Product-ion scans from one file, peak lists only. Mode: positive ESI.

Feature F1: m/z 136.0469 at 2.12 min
41.043 3
42.039 13
43.034 13
43.059 3
44.054 100
45.056 2
55.033 2
58.068 3
65.016 2
72.047 2
73.048 6
77.040 2
82.040 2
86.073 7
92.025 3
94.041 4
106.065 2
110.037 6
114.067 26
118.091 2
119.036 10
124.082 2

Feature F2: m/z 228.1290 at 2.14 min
44.054 3
86.072 3
114.067 100
115.068 3

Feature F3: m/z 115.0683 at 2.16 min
41.043 3
42.038 10
43.033 14
43.058 3
44.054 100
45.056 2
55.032 7
58.065 2
65.015 2
67.033 2
70.069 1
72.045 2
73.049 6
77.039 2
82.043 8
83.026 1
85.077 1
86.073 7
92.024 4
93.046 2
94.042 12
110.036 26

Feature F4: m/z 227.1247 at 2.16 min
44.054 3
86.073 2
114.067 100
115.070 3

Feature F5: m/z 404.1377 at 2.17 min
46.070 5
59.063 28
71.083 4
85.102 5
89.059 11
101.072 4
114.065 100
115.066 8
133.088 8
136.062 61
137.066 5
141.111 5
149.025 7
154.099 6
159.022 6
163.145 4
181.010 8
195.120 7
239.151 8
266.098 4
268.101 23
269.105 5

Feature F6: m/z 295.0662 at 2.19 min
44.054 2
46.069 5
59.064 2
73.030 2
98.974 3
114.065 27
115.041 2
115.068 7
116.070 2
136.062 100
137.046 5
137.064 8
141.115 2
149.025 7
159.030 14
196.966 3
201.044 14
202.045 3
223.976 8
268.106 3
279.095 14
280.090 3

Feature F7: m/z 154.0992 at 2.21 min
46.068 16
59.063 13
77.041 10
79.057 5
80.051 5
81.046 35
82.052 4
94.043 6
95.061 15
98.975 8
106.066 5
110.037 12
119.036 12
124.076 6
125.070 6
134.060 38
135.060 5
136.088 4
137.046 100
138.054 6
152.070 18
154.096 7

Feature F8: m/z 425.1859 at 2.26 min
45.038 3
46.068 5
59.062 14
80.948 3
81.070 3
89.056 10
95.088 3
114.067 9
114.129 3
115.122 4
133.088 8
136.063 15
141.112 9
149.027 3
180.085 100
181.090 11
195.122 3
202.072 4
239.153 8
312.133 15
334.104 5
411.361 9

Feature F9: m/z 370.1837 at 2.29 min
46.070 2
59.062 30
60.065 1
78.983 1
89.061 2
133.087 1
136.063 1
149.021 1
152.057 4
180.089 100
181.086 8
182.084 3
195.124 2
285.895 1
312.130 10
313.135 2
334.117 1
359.120 1

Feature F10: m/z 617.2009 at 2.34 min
73.051 6
89.059 6
133.087 5
152.055 5
174.040 16
180.091 10
202.062 6
221.083 11
266.996 5
281.057 8
312.141 6
320.096 100
321.094 13
322.103 5
334.117 29
335.113 7
336.072 15
342.072 7
355.063 21
356.074 7
610.185 7
612.169 6

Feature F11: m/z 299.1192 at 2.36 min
46.068 3
87.045 1
110.033 1
135.032 6
136.062 2
149.023 3
152.057 100
153.057 5
196.963 1
201.050 6
223.977 3
279.094 5
280.098 1

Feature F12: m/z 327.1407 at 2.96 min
46.067 9
59.063 31
74.098 2
78.985 5
83.052 2
89.060 2
98.986 14
106.049 1
111.118 1
127.076 1
128.071 1
137.046 100
138.047 8
154.085 2
159.027 2
174.992 2
181.010 2
182.078 2
201.046 2
204.126 2
250.989 2
279.093 5

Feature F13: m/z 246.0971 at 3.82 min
79.057 4
81.070 2
91.057 3
97.008 2
97.040 20
98.977 3
105.070 9
111.026 3
123.027 12
133.088 3
139.059 6
151.086 3
166.069 8
167.052 7
184.080 6
185.077 3
199.084 6
209.079 4
223.978 3
227.084 100
228.090 14
229.082 5

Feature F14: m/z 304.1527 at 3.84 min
42.036 3
46.070 16
59.063 100
60.069 3
72.081 2
74.094 5
78.983 6
89.060 2
89.108 2
95.091 2
98.984 16
111.118 3
152.059 3
174.037 5
174.990 3
182.078 3
201.050 3
204.126 3
223.972 3
227.088 5
245.097 3
279.093 7

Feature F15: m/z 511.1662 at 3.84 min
73.046 14
89.061 13
147.066 28
149.049 16
221.085 13
223.055 9
245.097 39
267.081 92
268.080 13
281.052 100
282.056 27
283.044 22
289.061 9
290.156 9
299.059 19
306.086 9
326.969 16
327.188 9
341.013 11
415.042 19
503.094 14
504.117 16

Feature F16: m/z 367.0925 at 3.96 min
42.038 4
46.066 6
59.065 100
74.097 4
78.988 4
87.094 4
89.062 6
106.048 4
106.906 4
108.904 4
111.045 4
128.950 4
133.088 4
141.113 5
144.925 4
149.023 4
151.100 4
182.080 11
285.909 4
309.037 4
312.905 5
359.127 7

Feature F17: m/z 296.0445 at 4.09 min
44.053 9
45.038 8
46.068 84
78.985 15
83.051 7
98.978 15
128.950 12
135.083 10
136.058 9
149.023 70
152.071 12
173.049 12
196.966 40
201.048 100
202.053 15
208.091 9
223.978 97
226.109 19
250.991 19
265.118 12
279.095 91
280.099 27

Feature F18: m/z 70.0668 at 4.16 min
40.021 18
41.030 6
41.039 16
42.038 65
43.002 15
43.009 11
43.020 44
43.031 9
43.062 11
44.015 6
44.023 6
44.053 14
45.003 6
45.019 21
53.004 17
53.040 8
54.002 6
54.037 11
56.052 8
60.047 11
68.051 11
70.065 100

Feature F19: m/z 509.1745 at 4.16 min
73.050 15
89.060 11
112.085 10
128.953 8
130.101 37
133.086 13
147.063 33
149.045 21
221.074 13
223.067 10
281.049 100
282.055 25
283.054 21
299.066 20
300.057 10
326.968 11
327.201 11
341.020 8
415.039 34
416.039 11
503.107 18
504.104 8

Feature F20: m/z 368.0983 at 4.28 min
42.038 2
57.076 1
59.063 100
60.063 2
74.096 2
87.095 1
89.060 2
106.049 1
112.087 1
128.951 2
130.099 1
151.098 1
182.084 1
195.119 2
204.123 1
309.029 2

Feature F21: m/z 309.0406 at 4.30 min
45.036 4
45.044 5
46.072 13
59.064 100
60.060 4
60.066 4
72.082 5
74.099 6
78.984 10
81.074 4
83.049 4
87.043 4
98.985 27
100.078 4
101.059 4
111.118 5
113.058 5
128.953 6
154.094 6
174.995 6
182.084 8
279.097 16

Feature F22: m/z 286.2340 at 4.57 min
46.068 32
59.063 9
72.045 18
72.085 7
78.985 8
98.974 21
114.091 100
115.092 8
128.955 9
149.023 36
152.065 7
155.116 6
173.050 6
196.966 13
201.047 46
202.045 12
223.972 26
226.111 8
250.984 7
278.101 5
279.097 65
280.094 10

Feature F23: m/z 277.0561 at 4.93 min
46.068 20
59.062 28
84.081 4
88.073 7
98.975 17
100.076 5
112.098 6
128.094 5
131.118 20
149.024 19
152.037 4
152.067 4
180.100 4
196.962 4
201.047 34
202.051 7
223.978 10
239.107 100
240.109 17
241.096 6
261.084 32
262.083 4

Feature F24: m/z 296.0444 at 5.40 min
46.068 75
59.063 8
69.073 8
78.985 13
88.073 8
98.060 10
98.973 21
128.948 8
149.024 49
152.067 8
163.072 8
173.050 8
180.100 10
196.968 24
201.046 100
202.047 13
223.978 60
226.107 11
250.990 19
269.037 8
279.097 83
280.090 19

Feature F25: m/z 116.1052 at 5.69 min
42.038 4
43.023 16
43.060 2
55.058 12
60.048 7
70.066 1
72.051 1
72.082 100
73.050 1
73.084 6
114.091 18

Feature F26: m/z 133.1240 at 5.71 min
42.038 2
43.023 18
55.058 14
60.048 8
70.066 1
72.046 3
72.082 100
73.087 8
114.091 22
115.095 4
131.117 3

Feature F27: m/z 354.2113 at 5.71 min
43.022 5
44.052 4
59.063 9
72.085 6
89.057 5
98.060 5
101.061 5
111.044 5
114.091 40
115.097 4
129.056 6
131.118 100
132.122 11
133.088 5
144.924 6
149.021 7
153.102 5
160.897 5
182.084 5
195.124 5
204.128 5
354.213 22

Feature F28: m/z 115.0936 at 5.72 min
42.038 5
43.023 14
55.058 14
60.047 7
70.069 1
72.050 3
72.082 100
73.086 8
115.095 3

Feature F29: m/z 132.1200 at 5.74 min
43.023 14
55.057 12
60.047 6
72.082 100
73.084 6
114.091 16
115.095 3

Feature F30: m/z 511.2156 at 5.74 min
72.081 1
73.048 3
114.094 8
131.118 100
132.123 6
133.087 2
147.065 5
149.047 3
221.083 3
223.066 1
281.050 18
282.056 4
283.052 4
299.062 3
300.063 1
326.969 2
327.199 2
341.019 2
381.100 2
415.037 3
503.108 3
504.118 2
